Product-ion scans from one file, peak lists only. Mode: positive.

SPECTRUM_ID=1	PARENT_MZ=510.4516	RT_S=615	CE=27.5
85.0283 ... 100
510.4497 ... 58
$$$$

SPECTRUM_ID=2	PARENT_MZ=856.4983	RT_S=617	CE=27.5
86.0963 ... 19
184.0732 ... 100
$$$$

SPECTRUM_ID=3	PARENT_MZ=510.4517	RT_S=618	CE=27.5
85.0283 ... 100
184.0730 ... 37
510.4524 ... 59
$$$$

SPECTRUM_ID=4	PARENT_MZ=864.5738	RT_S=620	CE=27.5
98.3463 ... 21
184.0731 ... 100
$$$$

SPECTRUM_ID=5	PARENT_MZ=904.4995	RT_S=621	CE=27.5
98.3432 ... 29
286.9894 ... 100
$$$$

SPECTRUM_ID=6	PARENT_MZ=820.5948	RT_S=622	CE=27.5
60.0809 ... 3
86.0963 ... 17
124.9997 ... 8
184.0732 ... 100
185.0767 ... 3
$$$$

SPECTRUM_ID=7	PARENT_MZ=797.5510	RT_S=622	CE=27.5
86.0963 ... 17
124.9997 ... 7
184.0732 ... 100
185.0768 ... 8
$$$$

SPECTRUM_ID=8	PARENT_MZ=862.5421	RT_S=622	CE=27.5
67.0542 ... 50
71.0855 ... 50
91.0540 ... 49
95.0854 ... 67
184.0729 ... 73
313.2723 ... 76
314.2767 ... 100
315.2783 ... 76
$$$$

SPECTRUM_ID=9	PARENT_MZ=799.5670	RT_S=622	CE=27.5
60.0810 ... 4
86.0963 ... 16
124.9996 ... 6
184.0732 ... 100
185.0767 ... 12
339.2894 ... 6
$$$$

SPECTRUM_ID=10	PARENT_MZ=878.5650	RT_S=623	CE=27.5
98.3435 ... 100
$$$$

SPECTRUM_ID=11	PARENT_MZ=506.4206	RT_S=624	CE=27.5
60.0809 ... 100
69.0447 ... 89
$$$$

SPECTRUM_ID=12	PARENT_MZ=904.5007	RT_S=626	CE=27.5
81.0696 ... 33
98.3446 ... 38
286.9897 ... 100
$$$$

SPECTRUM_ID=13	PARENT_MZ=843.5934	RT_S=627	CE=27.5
86.0962 ... 17
124.9994 ... 6
184.0731 ... 100
185.0766 ... 11
$$$$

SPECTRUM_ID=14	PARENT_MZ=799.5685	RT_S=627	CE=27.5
60.0808 ... 4
81.0698 ... 4
86.0963 ... 16
95.0855 ... 4
124.9996 ... 7
184.0732 ... 100
185.0768 ... 11
339.2888 ... 17
363.2884 ... 8
$$$$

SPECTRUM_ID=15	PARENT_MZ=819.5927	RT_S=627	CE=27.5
60.0809 ... 3
86.0963 ... 17
124.9995 ... 8
184.0732 ... 100
185.0770 ... 10
$$$$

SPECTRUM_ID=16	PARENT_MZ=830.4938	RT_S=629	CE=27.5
69.0831 ... 28
120.9660 ... 58
184.0732 ... 100
207.9978 ... 91
$$$$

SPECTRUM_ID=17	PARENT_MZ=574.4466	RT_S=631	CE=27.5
229.1802 ... 100
$$$$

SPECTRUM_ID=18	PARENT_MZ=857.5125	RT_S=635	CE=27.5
184.0731 ... 100
283.0184 ... 91
$$$$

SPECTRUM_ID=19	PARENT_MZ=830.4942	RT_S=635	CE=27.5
120.9656 ... 45
184.0730 ... 100
207.9981 ... 90
$$$$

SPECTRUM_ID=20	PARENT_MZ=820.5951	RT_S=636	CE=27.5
60.0809 ... 4
86.0963 ... 19
124.9996 ... 7
184.0731 ... 100
185.0766 ... 3
$$$$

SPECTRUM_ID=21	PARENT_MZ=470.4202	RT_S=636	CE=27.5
58.0653 ... 26
470.4214 ... 100
$$$$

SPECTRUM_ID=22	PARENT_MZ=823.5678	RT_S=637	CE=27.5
60.0809 ... 4
81.0697 ... 3
86.0963 ... 17
124.9997 ... 8
184.0732 ... 100
185.0768 ... 14
339.2888 ... 15
387.2896 ... 4
$$$$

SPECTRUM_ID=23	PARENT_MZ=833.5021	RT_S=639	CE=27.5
184.0728 ... 100
207.9979 ... 99
$$$$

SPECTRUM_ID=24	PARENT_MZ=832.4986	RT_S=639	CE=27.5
69.0154 ... 51
120.9660 ... 54
184.0731 ... 92
207.9977 ... 100
$$$$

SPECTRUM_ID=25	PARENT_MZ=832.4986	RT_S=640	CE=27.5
98.3443 ... 41
120.9659 ... 61
184.0728 ... 88
207.9978 ... 100
$$$$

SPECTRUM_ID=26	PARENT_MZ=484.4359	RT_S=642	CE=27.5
85.0284 ... 56
133.1011 ... 83
484.4342 ... 100
$$$$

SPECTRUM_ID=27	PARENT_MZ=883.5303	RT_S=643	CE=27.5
184.0740 ... 47
283.0184 ... 100
$$$$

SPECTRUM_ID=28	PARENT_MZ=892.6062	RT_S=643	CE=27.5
389.3038 ... 100
$$$$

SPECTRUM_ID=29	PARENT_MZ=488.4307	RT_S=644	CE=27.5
69.0084 ... 20
74.0963 ... 100
$$$$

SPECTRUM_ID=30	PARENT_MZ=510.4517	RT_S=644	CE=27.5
85.0284 ... 100
184.0730 ... 45
510.4550 ... 99
$$$$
